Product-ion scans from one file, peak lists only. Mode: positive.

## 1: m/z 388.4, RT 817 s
117.9 31
207.9 100
227.1 55
270.2 57
343.0 68
344.0 47
345.0 39
369.2 73
370.1 54
371.1 62

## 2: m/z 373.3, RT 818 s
117.9 23
118.9 7
192.0 29
211.0 13
254.1 47
255.1 100
329.0 8
344.8 7
354.1 11
355.1 14

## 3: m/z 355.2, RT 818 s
209.2 21
211.2 42
213.2 21
242.4 14
308.5 24
310.2 30
336.1 100
336.9 16
337.4 17
338.1 32

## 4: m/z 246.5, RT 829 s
99.9 18
117.9 100
120.0 25
181.0 17
217.1 47
227.1 10
228.1 35
229.0 44
230.0 34
230.9 13

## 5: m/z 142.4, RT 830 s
73.9 20
74.9 26
75.9 3
95.9 23
96.9 100
98.0 3
100.9 20
123.9 8
124.9 4
134.5 7

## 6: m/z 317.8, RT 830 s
118.0 5
136.9 8
152.0 4
167.9 39
169.9 5
187.9 96
189.0 6
273.1 4
299.0 100
300.1 25

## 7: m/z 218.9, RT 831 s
117.9 26
118.9 34
129.0 19
132.8 18
149.9 28
174.8 61
182.2 23
200.0 100
200.9 96
202.1 28

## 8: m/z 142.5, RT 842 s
73.9 16
74.9 3
75.9 5
95.9 23
96.9 100
97.9 5
100.9 30
123.9 9
124.9 6
134.4 12

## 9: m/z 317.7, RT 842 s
136.9 6
151.9 4
167.9 49
170.0 5
187.9 100
188.9 6
228.1 4
273.0 4
299.0 89
300.1 29

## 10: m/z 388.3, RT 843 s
117.9 6
207.9 100
270.2 11
271.1 8
327.9 9
343.0 5
344.0 17
369.3 6
370.1 13
371.2 5

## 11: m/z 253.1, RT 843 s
148.8 3
185.0 5
192.9 2
194.1 93
195.1 100
208.0 5
212.0 8
220.0 6
235.1 2
237.0 87

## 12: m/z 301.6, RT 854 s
152.0 19
169.9 8
171.9 100
172.9 9
256.0 17
276.0 42
283.0 61
284.1 27
286.0 9
293.6 34

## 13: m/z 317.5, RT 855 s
136.9 5
167.9 50
187.9 98
196.0 9
201.0 6
226.9 7
272.0 5
298.1 14
299.0 100
300.0 21

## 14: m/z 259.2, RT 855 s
117.9 9
139.9 13
141.0 14
198.0 20
210.0 60
211.0 11
240.1 25
241.0 27
243.0 100
244.0 18

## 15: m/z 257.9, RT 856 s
140.0 100
166.7 4
198.0 7
210.0 22
212.9 4
230.9 4
239.0 6
240.1 12
241.0 6
243.0 35

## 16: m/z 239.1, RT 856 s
83.0 21
110.0 12
129.0 34
193.0 8
194.1 15
195.0 9
197.0 7
221.0 17
222.1 100
223.0 23

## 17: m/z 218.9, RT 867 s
97.9 13
118.0 10
119.0 57
149.2 8
151.0 7
161.1 15
171.7 6
175.0 100
200.1 52
201.0 42

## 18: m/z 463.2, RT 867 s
347.1 52
348.1 38
357.0 22
365.1 43
403.1 54
418.1 23
444.1 76
445.1 100
446.2 55
447.3 23

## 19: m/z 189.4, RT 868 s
59.8 15
129.0 35
129.9 56
143.0 33
144.0 100
145.9 25
147.0 16
170.0 20
170.9 73
172.0 93

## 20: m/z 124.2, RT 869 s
80.9 95
82.0 13
83.1 5
95.0 100
96.0 53
97.9 3

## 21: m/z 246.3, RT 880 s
99.9 30
117.9 64
119.9 55
181.0 72
217.0 100
227.0 48
228.0 55
229.1 47
230.0 97
231.0 22

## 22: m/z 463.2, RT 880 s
343.1 39
347.1 38
348.1 45
349.2 40
365.2 46
367.2 33
403.0 93
444.1 72
445.1 100
446.1 74

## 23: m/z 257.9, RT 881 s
140.0 100
166.8 5
198.0 6
210.0 20
213.0 4
222.1 3
239.0 6
240.1 10
241.0 4
243.0 31

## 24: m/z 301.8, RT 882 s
151.9 7
171.9 37
258.0 10
276.0 15
281.0 7
283.1 25
284.1 7
287.0 10
293.4 13
294.5 100

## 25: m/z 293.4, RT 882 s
258.0 25
260.9 9
271.0 28
272.0 17
278.0 11
278.9 20
280.0 13
280.9 74
286.0 36
287.0 100

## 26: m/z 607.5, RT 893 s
330.0 21
331.0 17
332.0 8
348.0 9
349.0 10
356.0 6
561.1 9
588.0 100
589.0 67
590.0 21

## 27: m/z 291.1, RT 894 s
175.0 7
200.0 100
200.7 7
244.0 7
248.0 5
258.0 7
272.0 10
273.1 8
274.1 6
281.2 26

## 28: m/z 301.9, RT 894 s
151.9 5
172.0 29
258.1 11
276.0 11
281.0 5
283.0 20
284.1 5
286.9 12
293.9 17
294.5 100

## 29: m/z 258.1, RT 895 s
182.1 5
197.7 15
198.3 6
210.0 46
212.0 6
229.1 5
231.1 23
241.1 5
243.0 100
249.1 4

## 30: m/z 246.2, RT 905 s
99.9 32
119.9 60
139.9 19
181.0 100
200.1 25
217.0 99
227.0 61
228.0 79
229.1 49
230.0 89

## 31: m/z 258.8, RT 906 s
140.0 15
140.9 15
198.0 17
210.0 57
211.0 8
231.0 27
240.1 26
241.1 27
243.0 100
244.0 11

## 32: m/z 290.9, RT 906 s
162.0 9
200.0 100
231.0 11
244.0 15
258.0 11
267.6 15
272.1 19
273.3 48
280.9 74
281.6 17

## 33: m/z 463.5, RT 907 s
347.2 51
348.1 41
349.2 31
365.2 46
403.1 43
404.1 47
419.2 34
444.1 57
445.1 100
446.1 67

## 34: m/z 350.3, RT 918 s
230.0 45
254.0 44
260.0 12
288.1 11
290.0 77
306.3 12
314.1 17
330.9 50
332.1 100
333.1 24

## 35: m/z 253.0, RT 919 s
83.9 5
148.9 8
185.0 15
192.9 8
194.1 100
195.0 94
208.0 11
220.0 6
235.0 10
237.0 95

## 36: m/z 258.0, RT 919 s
139.9 100
140.9 6
198.0 10
210.0 29
231.1 8
239.0 6
240.1 19
241.1 10
243.0 52
244.0 6

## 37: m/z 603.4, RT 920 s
328.0 30
343.1 7
346.0 16
353.0 10
558.1 18
559.0 9
574.1 9
585.1 100
586.0 44
587.1 8

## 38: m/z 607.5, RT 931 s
330.0 18
331.0 19
332.0 7
347.9 11
349.0 8
561.1 9
573.0 5
588.1 100
589.0 60
590.0 17

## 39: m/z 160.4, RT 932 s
83.9 92
112.9 100
113.9 15
114.9 23
116.9 22
129.9 59
132.9 23
142.9 24
143.9 24
151.5 16

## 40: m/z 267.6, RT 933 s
164.9 31
177.0 5
180.9 8
203.0 100
204.0 7
208.9 13
223.9 18
237.0 4
249.0 32
250.1 10

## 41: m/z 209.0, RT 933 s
84.0 27
95.9 7
125.0 42
147.8 8
151.2 6
152.8 7
163.4 11
180.2 17
181.1 100
194.1 33

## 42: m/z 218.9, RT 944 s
117.8 7
118.9 73
128.0 12
132.6 8
158.9 11
161.9 10
174.9 46
176.2 31
200.1 100
201.1 56

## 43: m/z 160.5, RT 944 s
83.9 100
100.9 14
115.9 14
119.0 16
130.0 54
133.0 30
143.0 42
144.0 15
151.3 25
152.0 20

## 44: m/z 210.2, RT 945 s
83.9 20
125.0 31
152.9 15
164.0 17
166.0 29
181.0 100
182.0 47
183.0 21
191.1 12
192.0 63

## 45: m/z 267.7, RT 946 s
164.8 41
180.9 8
203.0 100
204.0 7
208.1 4
209.0 11
224.0 18
237.1 4
249.0 31
250.1 16

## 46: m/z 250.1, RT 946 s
203.1 9
204.0 11
205.0 7
207.1 11
221.0 100
222.0 35
231.0 13
232.1 18
233.1 11
233.9 10

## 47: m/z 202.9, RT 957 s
73.9 43
86.1 31
113.0 35
118.0 30
129.1 13
143.0 95
157.0 26
178.7 15
184.1 14
185.0 100

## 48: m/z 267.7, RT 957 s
136.0 6
165.0 67
180.9 11
202.9 100
204.0 11
208.9 26
224.0 25
249.0 33
250.1 20
257.9 7

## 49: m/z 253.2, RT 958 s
148.9 3
185.1 5
193.0 3
194.1 88
195.0 100
208.0 4
212.1 7
220.1 7
235.0 4
237.0 91

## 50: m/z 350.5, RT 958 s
230.0 47
236.0 19
254.1 83
259.9 23
290.0 83
306.1 19
315.1 16
332.1 100
333.1 52
334.1 22

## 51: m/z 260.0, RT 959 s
159.0 3
175.1 11
188.0 40
201.7 4
212.1 3
221.2 6
229.6 32
230.1 100
231.3 3
251.1 6

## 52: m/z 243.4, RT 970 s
129.0 5
167.9 6
185.0 6
198.0 5
215.0 6
224.0 7
225.1 100
226.1 29
227.0 20
228.9 8

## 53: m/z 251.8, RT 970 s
149.0 55
165.9 69
185.0 24
190.9 28
192.9 44
208.0 100
223.1 88
233.0 65
234.0 79
235.0 54

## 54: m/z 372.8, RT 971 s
117.9 40
191.9 56
211.0 38
254.1 100
255.1 87
256.1 20
329.0 18
344.8 23
355.1 31
356.1 14

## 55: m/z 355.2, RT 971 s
160.0 20
324.2 18
326.1 20
327.2 32
328.1 29
336.3 21
337.1 100
337.9 29
339.1 48
345.3 24

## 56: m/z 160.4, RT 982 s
83.8 14
98.9 5
112.9 100
113.9 10
114.8 15
116.9 15
117.9 4
129.9 8
132.9 6
142.0 5

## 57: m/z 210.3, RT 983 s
163.9 18
164.9 9
165.9 34
168.9 9
181.0 100
182.0 35
183.1 21
191.0 14
192.0 73
193.0 23

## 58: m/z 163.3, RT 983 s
59.9 100
61.0 3
84.8 5
101.9 24
102.8 83
103.8 4
143.9 10
145.0 5
146.0 4
150.9 4

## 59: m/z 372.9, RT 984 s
117.9 26
191.9 67
211.0 15
254.0 39
255.1 100
281.6 10
328.1 9
329.1 10
354.1 13
355.2 17

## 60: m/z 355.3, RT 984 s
256.1 16
257.0 23
264.0 20
296.2 15
310.2 22
311.0 17
325.1 20
328.2 16
337.3 100
338.4 49

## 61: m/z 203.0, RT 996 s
73.8 32
85.9 11
87.9 10
112.8 40
117.9 12
142.9 89
158.0 20
184.0 9
184.9 100
186.1 7

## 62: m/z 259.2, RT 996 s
140.0 13
140.9 12
198.0 16
210.0 53
222.0 8
231.0 33
240.1 26
241.1 24
243.0 100
244.0 12

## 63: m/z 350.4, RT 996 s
229.9 30
254.1 38
259.9 18
290.0 100
314.1 14
315.1 11
331.0 24
332.1 76
333.2 31
334.1 11

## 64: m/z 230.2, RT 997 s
115.9 6
143.2 2
168.0 7
194.8 13
212.1 100
229.9 10

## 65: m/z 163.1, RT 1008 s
59.8 100
84.9 4
101.9 19
102.9 80
103.9 3
106.9 3
143.9 10
144.9 7
146.0 3
150.8 4

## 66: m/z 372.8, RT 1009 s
117.9 29
192.0 40
211.0 6
254.1 100
255.1 59
281.4 5
329.0 6
344.9 5
354.1 7
355.1 7

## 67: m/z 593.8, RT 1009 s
349.2 8
459.1 100
459.9 15
466.3 9
466.8 20
512.0 9
529.1 54
574.3 12
575.1 31
578.1 9

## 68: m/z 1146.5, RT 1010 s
743.5 9
858.3 14
859.3 11
876.4 18
894.4 100
895.2 26
1110.4 16
1111.6 21
1112.5 8
1128.4 37

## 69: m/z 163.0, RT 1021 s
59.8 100
60.9 3
84.9 5
101.9 26
102.9 89
103.9 3
135.0 3
143.9 14
144.9 5
150.9 2

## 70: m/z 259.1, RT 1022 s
140.0 15
140.9 16
198.0 17
210.0 54
211.0 9
231.0 15
240.1 30
241.0 28
243.0 100
244.0 12

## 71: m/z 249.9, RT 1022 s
96.8 4
135.9 9
188.9 100
189.9 6
202.9 5
219.0 5
225.0 4
231.0 15
232.0 19
233.0 3

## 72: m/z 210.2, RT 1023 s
124.9 15
136.0 9
164.0 16
165.9 32
181.0 100
182.0 41
183.1 13
191.0 15
192.0 82
193.0 14

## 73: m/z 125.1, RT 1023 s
67.7 2
69.8 100
70.8 22
79.6 4
96.9 28
106.0 2

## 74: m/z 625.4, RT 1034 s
323.2 17
324.2 20
423.3 22
424.3 49
494.0 34
524.3 74
552.1 17
606.2 54
607.3 100
608.2 21

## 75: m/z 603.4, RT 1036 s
328.0 33
346.0 17
353.0 12
558.1 17
559.0 10
574.0 8
584.4 11
585.1 100
586.0 48
587.1 9

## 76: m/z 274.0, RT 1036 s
155.9 100
159.0 4
183.1 4
192.0 10
213.1 4
244.0 4
255.0 14
256.0 16
256.9 6
264.1 13

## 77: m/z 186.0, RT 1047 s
105.0 8
112.9 2
139.1 2
141.9 4
157.0 5
157.9 11
166.9 60
167.8 100
169.0 19
175.9 3

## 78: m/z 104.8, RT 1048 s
57.9 14
59.9 16
85.8 66
86.8 100
88.0 3
92.4 3

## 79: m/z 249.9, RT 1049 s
96.9 5
136.0 5
188.9 100
189.9 5
203.0 4
221.0 6
225.1 4
231.0 15
232.0 14
233.1 4

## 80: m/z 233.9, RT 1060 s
69.9 7
109.9 43
137.9 12
162.0 54
165.9 100
189.9 19
191.0 5
207.1 65
217.0 19
218.1 5

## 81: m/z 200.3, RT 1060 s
129.0 5
140.9 7
155.0 20
155.9 4
169.9 47
180.9 21
182.0 19
183.0 44
190.9 100
191.5 10

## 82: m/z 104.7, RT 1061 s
57.8 12
59.9 11
85.8 80
86.9 100
87.9 2
92.5 3

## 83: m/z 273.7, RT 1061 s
155.9 100
159.0 2
183.0 2
192.0 7
213.0 3
227.0 2
255.0 10
256.0 7
257.7 2
264.1 14

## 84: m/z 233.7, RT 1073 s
103.9 46
117.9 17
142.9 25
173.0 15
175.0 17
187.0 30
205.0 71
215.0 100
216.0 48
223.9 56

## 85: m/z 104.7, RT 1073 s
57.9 14
59.9 7
83.4 1
85.8 89
86.8 100
87.9 2
92.2 4

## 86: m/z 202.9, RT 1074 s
73.8 55
112.9 32
117.9 31
142.8 75
156.1 18
158.0 24
175.0 23
184.9 100
186.0 18
191.9 21

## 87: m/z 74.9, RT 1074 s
55.8 100
56.7 10
62.8 15
63.6 4
71.2 1
72.0 9

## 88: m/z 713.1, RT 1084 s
583.1 12
639.1 10
654.0 10
667.2 100
668.3 37
669.4 25
693.4 55
694.3 64
695.2 51
696.3 25

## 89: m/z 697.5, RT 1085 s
550.2 17
622.8 9
651.3 12
652.2 100
653.3 43
666.2 12
667.3 13
678.2 57
679.2 53
680.2 24

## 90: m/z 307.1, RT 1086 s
245.0 100
246.1 19
247.0 15
264.1 11
276.1 12
288.1 25
289.1 26
291.0 14
297.5 13
298.0 10

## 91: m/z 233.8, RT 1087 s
110.0 34
162.0 40
165.9 100
187.0 31
190.0 30
205.0 49
207.0 60
215.0 77
216.0 67
223.8 28

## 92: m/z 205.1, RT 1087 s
108.0 33
109.9 22
125.0 50
129.9 13
136.9 14
160.0 32
177.0 100
178.1 29
187.1 12
188.1 31

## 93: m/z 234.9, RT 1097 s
69.9 6
109.9 42
118.0 15
137.9 11
162.0 54
165.9 100
189.9 19
207.0 57
217.0 19
218.0 6

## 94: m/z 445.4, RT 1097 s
264.9 20
330.1 91
338.8 23
348.1 28
398.8 100
426.2 67
427.2 96
428.2 88
429.1 25
435.5 20

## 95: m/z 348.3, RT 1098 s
138.0 31
185.0 25
202.9 8
231.1 55
233.1 54
234.0 14
251.1 100
252.1 20
330.0 29
331.3 58

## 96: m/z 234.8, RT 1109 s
69.8 8
109.9 45
117.9 26
137.9 11
162.0 54
165.9 100
190.0 18
207.0 66
217.0 21
218.1 5

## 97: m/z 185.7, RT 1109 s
104.8 7
112.8 2
139.0 2
141.9 5
157.0 3
157.9 12
166.9 67
167.8 100
168.9 20
175.8 4

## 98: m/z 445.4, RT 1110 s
265.0 20
316.1 22
330.1 90
338.8 25
347.0 21
348.1 27
398.8 100
426.1 49
427.1 93
428.1 69

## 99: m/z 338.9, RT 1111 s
225.2 10
276.7 5
279.0 100
294.9 13
297.1 14
315.1 19
321.0 34
329.2 13

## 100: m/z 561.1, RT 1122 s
328.1 42
345.9 67
431.2 44
432.3 17
517.2 20
530.1 27
542.1 100
543.1 65
544.1 47
545.2 50

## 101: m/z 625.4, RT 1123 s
424.3 27
494.1 27
508.3 28
524.4 64
552.3 23
581.4 25
590.3 21
606.2 49
607.2 100
608.3 39

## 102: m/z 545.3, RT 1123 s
227.1 76
319.3 59
345.2 33
385.3 43
413.1 35
415.1 42
427.2 38
526.2 79
527.2 100
528.2 34

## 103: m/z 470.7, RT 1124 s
341.2 5
350.3 10
355.1 9
364.1 100
365.1 10
382.1 6
434.3 7
440.1 15
452.1 39
453.1 16

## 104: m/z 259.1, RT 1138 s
117.9 16
140.0 19
141.0 23
198.0 20
210.0 56
221.9 15
240.1 40
241.1 43
243.0 100
244.0 17

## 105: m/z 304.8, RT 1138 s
176.0 13
245.0 21
258.1 8
262.1 18
286.1 10
287.1 15
287.9 14
295.0 100
295.6 38
296.2 10

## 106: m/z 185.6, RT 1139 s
104.9 11
112.8 3
139.0 3
141.9 3
157.0 6
157.9 16
166.9 86
167.9 100
169.0 22
176.0 4

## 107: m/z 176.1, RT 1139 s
57.7 15
72.8 14
130.9 17
133.1 15
139.5 33
154.8 6
158.7 12
164.3 42
167.4 100
168.0 6

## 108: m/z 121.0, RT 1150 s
58.0 14
58.8 26
60.0 7
71.9 5
73.8 97
92.9 10
101.8 100
102.8 17
108.3 14
109.0 9

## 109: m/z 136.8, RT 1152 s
90.9 7
108.0 6
115.0 11
115.6 6
118.0 12
118.8 25
124.2 100
125.0 6
132.8 16
133.5 8

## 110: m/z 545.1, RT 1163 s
227.1 51
319.2 34
359.2 30
413.0 46
415.0 43
500.1 36
501.1 35
526.2 100
527.2 87
528.1 44

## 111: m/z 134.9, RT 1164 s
87.8 41
106.9 47
113.4 32
114.0 36
116.0 64
116.9 55
122.3 66
123.7 26
125.0 100
125.7 34

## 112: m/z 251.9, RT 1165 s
148.9 55
166.0 76
185.0 100
190.9 52
192.9 47
208.0 93
223.1 88
233.0 63
234.1 89
235.0 78

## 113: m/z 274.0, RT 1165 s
155.9 100
158.9 6
183.0 4
192.0 14
213.0 7
255.0 23
256.1 18
257.1 6
264.1 19
264.9 4

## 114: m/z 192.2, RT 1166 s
146.7 5
162.1 25
162.7 2
174.0 8
183.0 100
183.5 18
184.1 8

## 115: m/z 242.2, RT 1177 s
128.9 6
150.9 7
180.9 6
197.0 7
210.0 7
215.0 12
222.9 22
224.0 16
225.1 100
226.0 11

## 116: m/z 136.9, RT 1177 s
59.0 13
81.0 29
90.9 18
109.0 11
115.4 23
119.0 100
119.9 14
124.3 98
125.0 23
133.2 21

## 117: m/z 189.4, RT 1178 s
60.0 14
128.9 45
129.9 48
142.9 54
144.0 100
146.1 21
146.9 37
161.0 14
171.0 81
172.0 96

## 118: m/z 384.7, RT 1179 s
139.9 24
203.0 93
204.0 100
338.0 9
340.0 82
341.0 12
356.0 21
365.1 11
366.1 24
367.2 16

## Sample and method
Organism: Streptomyces roseosporus
Instrument: LTQ FT
Extract: polar
Medium: agar medium
Method: nanoDESI-MS, LTQ FT
Material: colony on agar
Time: day 4
Treatment: untreated control
Project: Streptomyces roseosporus vs. bacterial signaling metabolite
